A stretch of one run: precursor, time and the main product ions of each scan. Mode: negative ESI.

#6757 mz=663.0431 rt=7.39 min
158.922[4]
210.996[10]
272.948[4]
290.975[5]
305.011[4]
323.024[100]
384.982[21]
402.995[49]
535.026[22]
540.043[11]
541.056[34]
663.039[47]

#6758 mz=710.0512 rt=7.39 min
78.964[5]
158.926[5]
262.903[5]
272.958[8]
384.982[55]
386.014[12]
402.990[20]
404.017[5]
465.969[22]
470.945[5]
488.955[10]
541.053[5]
607.045[9]
614.058[100]
615.075[6]
650.027[27]
663.057[6]
692.048[6]

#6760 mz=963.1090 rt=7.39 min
78.959[16]
96.970[16]
300.035[16]
323.027[16]
346.051[16]
384.979[16]
526.103[16]
606.059[24]
634.059[100]
635.068[16]
657.093[16]
710.029[16]
738.117[59]
738.155[16]
739.102[16]
945.113[24]
960.062[24]
960.092[32]

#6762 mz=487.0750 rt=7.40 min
78.958[41]
110.038[5]
243.025[100]
304.035[29]
336.058[12]
428.032[25]

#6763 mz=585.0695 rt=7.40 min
78.959[23]
96.964[12]
158.922[52]
171.982[37]
176.931[10]
243.027[16]
251.944[10]
282.037[51]
284.009[22]
343.992[12]
344.044[12]
362.005[35]
363.965[12]
380.016[100]
424.006[21]
442.011[25]
473.085[12]
542.050[12]

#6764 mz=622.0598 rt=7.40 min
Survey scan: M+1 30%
158.929[8]
282.037[14]
380.016[100]
381.011[4]
402.990[9]
604.054[13]
622.065[35]

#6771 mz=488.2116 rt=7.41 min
78.962[32]
96.970[21]
100.040[21]
110.979[11]
132.026[21]
185.054[21]
229.078[21]
243.023[21]
244.032[32]
259.019[21]
328.171[100]
329.154[67]
353.015[21]
373.183[21]
400.188[21]
429.044[21]
444.191[21]
470.195[21]

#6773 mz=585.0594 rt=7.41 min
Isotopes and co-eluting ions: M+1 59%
78.961[80]
96.963[20]
171.976[40]
176.933[40]
243.027[20]
251.955[20]
282.028[40]
283.997[40]
300.047[20]
304.030[20]
312.929[40]
333.051[20]
343.994[20]
362.011[60]
362.030[20]
380.016[100]
428.018[40]
585.067[40]

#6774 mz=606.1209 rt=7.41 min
78.958[6]
158.924[5]
272.956[9]
282.037[32]
300.047[9]
305.018[4]
323.027[22]
362.003[33]
384.985[100]
402.996[47]

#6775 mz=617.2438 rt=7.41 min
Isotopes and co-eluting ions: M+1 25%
282.042[15]
300.050[5]
323.027[7]
362.003[11]
384.985[21]
402.993[9]
453.159[7]
484.204[7]
502.225[6]
581.215[4]
599.232[25]
606.076[100]
607.083[5]
617.238[46]

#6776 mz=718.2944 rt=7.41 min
323.022[3]
337.151[5]
347.173[3]
351.167[3]
384.985[3]
453.159[3]
483.212[3]
492.208[3]
536.201[4]
581.219[8]
599.226[28]
606.076[29]
617.245[22]
682.273[19]
683.268[4]
700.272[55]
701.276[12]
718.294[100]

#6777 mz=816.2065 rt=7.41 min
272.086[5]
304.060[4]
306.072[18]
337.138[3]
338.055[12]
399.180[3]
433.164[4]
467.135[2]
477.134[2]
511.134[6]
599.229[3]
606.052[2]
700.275[4]
718.294[13]
738.209[13]
739.217[3]
772.207[10]
816.201[100]

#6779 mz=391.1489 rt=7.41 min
73.044[40]
78.960[40]
96.008[60]
119.025[20]
133.019[40]
150.982[20]
153.030[40]
153.075[20]
156.074[20]
170.065[80]
179.046[80]
211.001[20]
229.010[20]
253.094[100]
256.981[40]
272.086[40]

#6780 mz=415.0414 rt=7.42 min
78.957[55]
96.972[7]
171.003[14]
243.030[100]
253.094[7]
284.976[14]
302.987[11]
303.002[7]
364.947[18]
378.957[14]

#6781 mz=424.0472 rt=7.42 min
74.022[7]
78.960[100]
125.037[7]
128.040[10]
133.036[7]
140.019[7]
143.050[13]
151.049[7]
151.994[7]
160.005[7]
165.067[13]
225.045[13]
243.027[10]
253.045[17]
272.090[10]
303.024[10]
388.007[27]
406.011[10]

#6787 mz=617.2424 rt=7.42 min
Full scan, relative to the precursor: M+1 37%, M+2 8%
337.154[8]
338.132[5]
373.175[5]
453.159[11]
484.204[11]
502.215[10]
526.094[3]
581.229[4]
599.229[56]
600.220[4]
617.242[100]

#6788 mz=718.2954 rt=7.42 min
337.154[8]
373.175[3]
453.156[3]
483.218[3]
484.201[4]
484.219[3]
502.215[3]
536.194[3]
581.222[6]
599.226[33]
600.241[3]
617.242[25]
674.288[3]
682.262[11]
700.283[57]
701.280[4]
718.290[100]

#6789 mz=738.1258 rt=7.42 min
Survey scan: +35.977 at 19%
272.088[19]
300.042[19]
323.022[19]
323.037[19]
337.169[19]
346.054[28]
391.144[19]
455.072[19]
474.226[19]
526.113[38]
599.222[38]
606.049[28]
606.076[56]
617.238[38]
617.270[28]
700.283[60]
718.268[100]
719.292[28]

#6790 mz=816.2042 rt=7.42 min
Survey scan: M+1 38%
169.028[2]
210.087[2]
272.083[4]
304.055[5]
306.075[12]
338.044[12]
433.152[3]
467.138[3]
477.134[3]
508.083[2]
509.103[2]
511.125[5]
543.095[2]
637.134[2]
718.294[3]
738.216[15]
772.207[15]
816.197[100]

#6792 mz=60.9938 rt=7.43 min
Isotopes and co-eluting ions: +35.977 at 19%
61.020[100]

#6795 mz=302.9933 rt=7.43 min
42.000[24]
71.023[12]
78.959[100]
86.028[6]
96.967[18]
110.066[6]
111.013[6]
112.027[6]
113.044[12]
128.033[6]
152.995[6]
153.028[6]
157.059[6]
158.935[12]
215.131[6]
241.007[30]
243.012[6]
250.034[6]

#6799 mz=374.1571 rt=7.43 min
78.962[100]
96.968[40]
115.005[11]
116.074[11]
127.054[11]
128.035[36]
134.049[55]
142.045[11]
150.980[11]
152.995[27]
171.003[11]
192.990[16]
210.998[22]
222.120[11]
227.109[22]
240.140[16]
258.142[11]
268.164[11]

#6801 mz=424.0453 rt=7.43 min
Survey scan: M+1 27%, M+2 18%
78.958[100]
106.000[12]
120.013[6]
128.033[9]
134.046[6]
143.048[16]
146.054[6]
153.070[6]
163.053[6]
165.065[9]
179.055[6]
210.089[12]
225.049[26]
253.049[26]
271.055[9]
272.086[9]
388.007[17]
406.011[16]

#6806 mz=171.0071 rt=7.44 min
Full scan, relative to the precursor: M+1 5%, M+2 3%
78.961[100]

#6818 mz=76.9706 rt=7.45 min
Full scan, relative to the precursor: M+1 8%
59.969[100]
76.973[67]

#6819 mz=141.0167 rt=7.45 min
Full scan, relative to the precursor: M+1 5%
59.015[100]

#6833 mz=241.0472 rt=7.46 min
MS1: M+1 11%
66.037[40]
78.961[100]
96.970[20]
97.039[20]
123.060[60]
125.027[20]
125.073[40]
138.046[40]
151.053[20]
153.068[60]

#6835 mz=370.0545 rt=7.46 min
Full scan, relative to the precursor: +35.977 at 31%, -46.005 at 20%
78.961[100]
96.974[14]
370.060[50]

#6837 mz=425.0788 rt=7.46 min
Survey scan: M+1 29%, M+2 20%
58.032[6]
64.952[6]
74.021[6]
78.958[17]
105.998[34]
143.049[58]
153.066[100]
169.057[12]
171.075[23]
197.057[94]
212.967[12]
225.049[12]
226.054[12]
253.047[12]
254.052[17]
304.069[12]
407.000[12]
422.148[12]

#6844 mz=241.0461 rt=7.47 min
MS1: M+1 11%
66.038[50]
78.959[100]
97.037[25]
114.972[25]
123.055[75]
125.037[50]
138.051[25]
153.063[50]

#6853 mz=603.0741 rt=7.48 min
158.924[40]
176.930[5]
282.039[30]
290.089[9]
362.008[11]
380.011[100]
381.980[15]
603.073[67]

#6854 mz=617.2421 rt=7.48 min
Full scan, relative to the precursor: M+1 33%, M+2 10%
158.926[24]
176.937[10]
282.037[70]
282.051[10]
300.047[10]
322.037[14]
324.050[14]
325.030[10]
337.138[10]
337.154[14]
338.124[10]
361.992[10]
362.016[10]
380.019[100]
484.198[14]
484.222[14]
599.229[52]
603.073[46]

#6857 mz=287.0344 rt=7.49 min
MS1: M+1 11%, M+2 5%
74.022[33]
78.963[67]
96.972[33]
100.004[100]
108.041[33]
136.957[33]
165.056[33]
165.069[67]
174.976[33]
179.046[33]

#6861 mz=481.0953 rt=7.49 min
78.958[12]
106.000[12]
128.040[22]
143.045[43]
175.012[12]
176.035[17]
179.044[17]
197.051[17]
225.049[24]
253.043[70]
254.079[17]
271.055[17]
272.092[50]
304.062[100]
305.055[12]
306.084[12]
338.047[12]
444.955[12]

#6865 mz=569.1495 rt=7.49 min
241.010[7]
322.042[5]
323.024[100]
384.982[6]
565.048[32]
569.148[16]

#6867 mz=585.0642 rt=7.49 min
78.959[12]
96.974[6]
158.928[48]
171.976[16]
176.935[21]
251.942[20]
260.963[7]
282.037[65]
284.004[16]
290.086[12]
300.045[7]
320.969[6]
343.994[7]
362.000[38]
380.016[100]
473.024[7]
542.053[6]
585.070[36]

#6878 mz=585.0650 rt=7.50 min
158.926[6]
176.937[4]
241.014[5]
282.035[9]
323.029[100]
362.000[7]
380.013[19]
565.045[28]
585.060[9]

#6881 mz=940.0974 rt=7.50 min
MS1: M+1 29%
78.961[4]
322.045[55]
611.036[5]
940.087[100]

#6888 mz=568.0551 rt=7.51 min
78.959[9]
96.968[7]
211.007[7]
241.010[9]
242.012[9]
243.019[6]
244.014[6]
304.067[6]
320.974[6]
322.979[9]
323.034[47]
324.033[76]
325.032[83]
326.036[90]
327.044[6]
386.983[7]
387.993[7]
568.055[100]

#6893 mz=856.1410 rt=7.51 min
259.019[5]
323.034[28]
403.052[5]
485.070[6]
565.042[100]
727.103[35]
812.151[5]
856.151[53]

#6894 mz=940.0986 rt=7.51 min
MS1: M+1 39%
111.018[11]
384.974[23]
384.993[11]
565.045[23]
611.036[100]
612.037[17]
634.070[17]
672.997[11]
727.084[23]
805.043[11]
856.123[11]
922.071[23]
923.096[11]
937.109[11]
937.134[23]

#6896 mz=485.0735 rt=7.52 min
78.960[66]
96.968[17]
111.024[33]
158.933[100]
160.932[50]
176.935[17]
178.945[17]
240.903[17]
241.014[66]
272.967[33]
273.964[17]
274.960[17]
323.034[50]
365.022[17]
384.988[50]
386.997[83]
387.014[17]
405.006[33]

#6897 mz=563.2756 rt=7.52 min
78.960[20]
96.970[14]
158.924[14]
176.932[9]
238.890[28]
238.996[14]
241.012[9]
272.953[11]
280.030[9]
290.963[9]
305.018[11]
323.029[100]
324.017[11]
384.971[39]
385.984[9]
402.993[55]
464.939[21]
482.962[9]

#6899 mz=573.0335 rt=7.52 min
78.960[14]
96.970[7]
241.008[11]
300.045[7]
323.017[14]
324.028[17]
325.033[41]
326.036[25]
328.968[14]
339.019[7]
349.021[14]
363.025[7]
410.984[14]
460.984[11]
461.008[14]
475.049[14]
568.045[30]
573.026[100]

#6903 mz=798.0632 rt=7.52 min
259.019[7]
323.029[33]
402.984[4]
403.063[5]
485.070[10]
485.092[9]
565.045[100]
566.045[4]
587.019[23]
666.999[4]
667.021[4]
727.103[45]
728.088[5]
728.111[5]

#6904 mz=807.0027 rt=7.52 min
402.993[100]
482.959[5]

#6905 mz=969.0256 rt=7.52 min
402.984[91]
482.971[6]
565.039[100]
566.051[5]
806.998[9]

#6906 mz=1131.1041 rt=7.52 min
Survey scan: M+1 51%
402.987[4]
565.049[100]
566.048[4]
727.091[7]
969.043[22]
1131.098[47]

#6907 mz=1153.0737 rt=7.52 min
402.998[2]
565.052[40]
566.045[2]
566.075[2]
587.016[2]
666.981[3]
749.029[2]
828.972[2]
829.045[3]
911.062[20]
912.050[2]
912.076[2]
969.061[5]
991.011[22]
991.073[4]
1131.056[2]
1131.117[4]
1153.070[100]

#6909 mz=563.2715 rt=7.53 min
78.960[28]
96.974[13]
158.928[31]
176.935[13]
238.896[35]
238.998[10]
241.019[10]
256.909[10]
272.958[13]
318.964[10]
323.037[68]
338.993[13]
384.988[100]
385.992[10]
402.998[43]
404.017[10]
464.960[46]
465.954[13]

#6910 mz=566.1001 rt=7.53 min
78.960[8]
241.010[6]
323.027[82]
324.030[100]
384.979[4]
385.984[6]

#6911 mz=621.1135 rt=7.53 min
78.961[6]
96.972[6]
158.924[5]
241.014[11]
242.021[5]
282.035[8]
323.024[78]
324.028[100]
325.033[7]
380.011[42]
384.977[6]
385.984[5]
566.041[40]
567.041[7]
603.067[4]
604.058[11]

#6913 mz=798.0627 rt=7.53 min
323.024[7]
565.049[100]
566.038[4]
587.026[20]
666.992[7]
667.003[6]
728.096[11]

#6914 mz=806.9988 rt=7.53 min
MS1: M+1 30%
402.990[100]
482.962[6]

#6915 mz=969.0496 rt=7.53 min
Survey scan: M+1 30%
402.993[44]
565.039[100]
566.045[6]
806.998[6]
969.043[12]

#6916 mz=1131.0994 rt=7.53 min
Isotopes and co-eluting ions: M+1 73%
565.042[100]
566.048[4]
889.078[6]
969.043[22]
1131.093[40]

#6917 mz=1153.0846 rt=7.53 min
565.045[40]
566.055[2]
666.981[2]
829.065[2]
911.066[16]
991.042[13]
1131.089[5]
1153.084[100]

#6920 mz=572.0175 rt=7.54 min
78.957[75]
96.968[50]
111.022[25]
138.974[25]
158.921[25]
176.932[25]
192.986[25]
210.026[25]
230.982[25]
241.008[50]
300.038[25]
304.999[25]
309.952[25]
323.027[75]
409.977[75]
460.005[100]
461.015[75]
474.061[50]

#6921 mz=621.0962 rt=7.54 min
158.926[5]
282.038[8]
323.025[6]
361.996[6]
380.014[100]
603.071[12]
604.055[28]

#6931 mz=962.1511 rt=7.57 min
78.960[6]
158.926[10]
280.026[10]
298.021[6]
305.026[6]
323.029[8]
359.990[18]
380.013[13]
384.985[43]
402.990[13]
604.054[100]
633.076[10]

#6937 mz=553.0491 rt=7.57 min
78.957[12]
96.970[8]
128.032[4]
128.043[4]
143.048[8]
153.064[4]
160.010[8]
162.019[8]
175.010[4]
185.054[4]
197.053[4]
210.085[4]
210.994[4]
229.015[8]
254.074[8]
304.055[8]
323.024[100]
324.038[8]

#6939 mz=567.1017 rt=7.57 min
78.961[8]
96.970[5]
241.010[5]
323.027[100]
324.033[19]
325.035[64]
384.982[7]
386.992[6]
565.049[17]

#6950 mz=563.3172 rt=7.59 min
78.959[55]
96.969[35]
111.021[6]
158.924[10]
176.944[6]
238.896[8]
238.994[10]
241.009[53]
272.953[6]
305.013[6]
323.026[100]
324.037[8]
338.985[30]
384.976[29]
385.988[10]
402.998[54]
403.986[8]
404.005[6]

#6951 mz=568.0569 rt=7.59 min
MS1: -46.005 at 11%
78.958[13]
243.020[4]
322.988[5]
323.029[45]
323.987[4]
324.035[64]
325.034[58]
326.033[75]
385.988[8]
386.986[8]
387.995[8]
402.995[4]
405.993[4]
568.051[100]

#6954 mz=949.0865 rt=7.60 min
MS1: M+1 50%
259.021[19]
305.013[9]
323.021[37]
324.032[9]
384.976[9]
403.006[19]
403.057[19]
485.069[19]
549.070[19]
565.048[47]
611.032[28]
643.066[91]
704.915[19]
727.098[100]
728.110[19]
837.069[19]
931.069[28]
946.097[19]

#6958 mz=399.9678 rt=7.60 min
78.959[52]
88.042[31]
96.007[31]
96.970[21]
101.077[21]
114.999[21]
127.053[61]
128.033[42]
132.031[21]
155.051[21]
158.919[21]
169.066[21]
178.884[100]
180.897[21]
187.078[21]
199.070[21]
229.015[21]
382.994[21]

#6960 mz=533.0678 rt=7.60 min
78.961[21]
96.971[17]
111.020[13]
158.929[100]
176.933[17]
210.020[8]
228.998[13]
229.012[13]
272.958[17]
285.068[17]
285.082[13]
300.055[13]
303.078[30]
322.047[13]
323.027[30]
384.976[46]
403.012[17]
482.952[13]

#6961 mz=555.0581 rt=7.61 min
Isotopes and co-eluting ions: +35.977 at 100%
78.956[25]
96.965[50]
111.020[25]
158.922[75]
176.932[25]
211.001[50]
229.012[25]
280.033[25]
285.063[25]
290.963[25]
300.037[25]
300.047[25]
323.027[100]
325.030[50]
346.046[50]
384.987[50]
408.007[50]
424.979[100]

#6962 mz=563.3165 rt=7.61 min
78.957[8]
96.970[24]
158.931[14]
176.933[11]
211.005[6]
238.992[6]
241.012[100]
242.012[6]
272.962[6]
305.016[11]
305.033[6]
321.032[6]
323.027[76]
324.035[8]
338.991[40]
339.985[6]
384.976[41]
402.995[67]

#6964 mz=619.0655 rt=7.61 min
96.968[12]
158.919[6]
272.939[6]
290.963[6]
295.032[6]
300.055[100]
305.013[6]
313.044[12]
323.014[6]
323.049[6]
374.987[12]
377.992[12]
380.008[12]
384.963[12]
384.976[29]
402.987[6]
403.010[6]
563.013[6]

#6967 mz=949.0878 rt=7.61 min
290.079[1]
606.979[1]
643.003[1]
643.028[1]
643.049[6]
643.081[6]
704.979[1]
819.077[1]
835.275[14]
836.282[4]
855.099[1]
917.047[1]
946.094[1]
949.091[100]

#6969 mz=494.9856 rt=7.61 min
78.961[12]
96.971[12]
211.001[12]
280.025[9]
323.042[100]
323.075[6]
364.979[6]
365.003[6]
382.999[9]

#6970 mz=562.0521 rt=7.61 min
78.957[9]
96.971[71]
158.917[13]
176.933[4]
241.012[100]
272.953[9]
300.047[9]
320.008[9]
320.026[13]
320.972[13]
323.032[87]
338.991[46]
384.982[17]
403.001[33]
447.999[9]
464.939[9]
464.963[9]
562.056[21]

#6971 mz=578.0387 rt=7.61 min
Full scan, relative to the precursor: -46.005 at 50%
78.957[25]
96.970[75]
158.922[25]
176.937[25]
210.994[25]
241.012[50]
300.047[50]
320.974[25]
323.027[100]
323.044[50]
336.019[50]
338.988[50]
384.993[50]
402.962[25]
402.987[100]
402.998[50]
406.005[25]
563.016[50]

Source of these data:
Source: Homo sapiens
MS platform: ABI Sciex 6600 TripleTOF
Study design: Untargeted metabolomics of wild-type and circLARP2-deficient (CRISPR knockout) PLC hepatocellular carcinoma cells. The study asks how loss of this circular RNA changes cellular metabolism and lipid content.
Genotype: circLARP2 knockout
Strain: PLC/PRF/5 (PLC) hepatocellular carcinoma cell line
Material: Cultured cells
Run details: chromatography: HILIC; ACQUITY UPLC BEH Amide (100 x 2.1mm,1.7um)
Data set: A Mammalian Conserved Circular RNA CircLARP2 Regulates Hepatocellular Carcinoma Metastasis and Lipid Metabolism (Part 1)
